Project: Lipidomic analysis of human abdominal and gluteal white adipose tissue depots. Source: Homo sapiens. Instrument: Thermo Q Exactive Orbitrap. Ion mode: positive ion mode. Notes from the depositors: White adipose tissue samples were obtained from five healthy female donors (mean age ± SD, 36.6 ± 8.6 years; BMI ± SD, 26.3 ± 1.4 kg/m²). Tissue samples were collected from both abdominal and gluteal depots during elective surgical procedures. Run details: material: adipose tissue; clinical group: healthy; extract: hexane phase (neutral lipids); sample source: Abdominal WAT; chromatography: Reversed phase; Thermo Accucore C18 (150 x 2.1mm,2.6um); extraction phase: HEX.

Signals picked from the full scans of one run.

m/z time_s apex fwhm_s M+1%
606.7884 1838 1.3e5 326 -
665.4620 1838 7.4e4 13 -
305.1733 1838 6.7e4 29 -
255.2324 1840 2.1e5 568 -
337.2741 1840 8.6e4 117 -
753.6444 1840 7.8e4 29 -
476.3596 1840 7.1e4 19 -
596.9007 1840 7.1e4 13 -
432.9195 1840 6.8e4 32 -
532.3859 1843 9.9e4 152 -
570.4379 1843 9.1e4 114 -
575.8482 1843 8.1e4 66 -
446.3484 1846 9.6e4 144 -
260.9495 1846 8.6e4 141 -
846.4866 1846 8.4e4 43 -
420.3332 1846 8.1e4 24 -
325.2377 1854 8.2e4 56 -
420.9691 1856 9.8e4 149 -
335.2569 1856 8.2e4 59 -
665.4622 1856 6.5e4 19 -
916.7976 1859 9.6e4 32 -
367.2471 1859 8.0e4 16 -
643.8363 1859 8.0e4 24 -
832.2422 1859 6.9e4 16 -
693.8388 1862 7.8e4 35 -
261.2218 1862 7.8e4 43 -
426.2190 1864 7.9e4 53 -
427.2466 1864 6.2e4 21 -
394.3027 1867 2.4e5 421 -
390.3225 1867 9.9e4 299 -
351.2531 1867 8.5e4 114 -
469.3303 1870 2.5e5 419 -
674.7759 1870 1.2e5 301 -
267.1582 1870 1.1e5 221 -
565.8199 1870 9.2e4 210 -
818.7254 1870 8.3e4 51 -
773.2760 1870 7.5e4 48 -
740.7663 1872 1.1e5 261 -
341.0944 1872 7.7e4 48 -
538.8009 1875 1.5e5 370 -
699.7977 1875 1.2e5 269 -
898.7366 1875 8.3e4 19 -
549.4146 1878 1.5e5 475 -
631.8103 1878 1.2e5 299 -
557.4461 1878 1.0e5 181 -
541.4518 1878 7.8e4 32 -
412.8542 1880 3.7e5 419 -
615.4870 1880 9.9e4 64 -
808.7498 1880 8.9e4 144 -
416.3549 1880 8.5e4 101 -
596.9008 1880 8.2e4 29 -
457.2751 1880 8.1e4 48 -
276.8791 1880 7.0e4 21 -
272.2226 1883 7.9e4 77 -
380.3379 1888 2.2e5 541 -
341.2331 1891 7.3e4 16 -
282.2798 1891 7.1e4 53 -
337.2742 1894 8.7e4 40 -
648.4640 1894 8.5e4 56 -
275.2011 1894 8.1e4 61 -
284.9107 1896 2.5e5 475 -
486.3800 1896 7.5e4 59 -
350.9879 1899 2.1e5 372 -
309.2058 1902 2.8e5 586 -
268.1995 1902 1.3e5 429 -
655.3368 1902 9.5e4 59 -
627.5408 1902 9.0e4 21 -
565.8198 1902 7.1e4 24 -
553.4611 1904 1.2e5 321 -
261.2219 1904 7.6e4 24 -
750.6261 1904 7.0e4 21 -
638.3103 1904 6.8e4 27 -
337.2356 1907 1.2e5 356 -
865.7695 1907 9.2e4 353 -
263.1648 1907 8.3e4 67 -
615.4867 1907 8.1e4 24 -
665.4621 1907 7.3e4 24 -
478.8450 1910 4.5e5 416 -
930.8494 1910 6.7e4 27 -
752.7921 1912 1.6e5 218 -
284.9940 1912 1.5e5 400 -
470.3339 1912 8.8e4 253 -
478.9284 1912 7.6e4 69 -
325.2379 1912 7.5e4 27 -
441.2987 1915 7.1e5 416 -
340.2937 1915 7.0e4 21 -
686.4405 1918 1.2e5 312 -
644.4954 1918 1.2e5 411 -
363.1724 1918 9.1e4 106 -
299.1474 1918 8.6e4 130 -
335.2569 1918 6.7e4 27 -
325.2930 1920 2.4e5 13 -
303.1584 1920 9.4e4 176 -
569.4347 1923 1.9e5 277 -
381.2257 1923 1.2e5 310 -
490.3756 1923 9.6e4 64 -
293.1736 1926 1.1e5 345 -
916.7974 1926 8.3e4 85 -
371.3275 1926 7.9e4 82 -
616.8172 1928 2.5e5 288 -
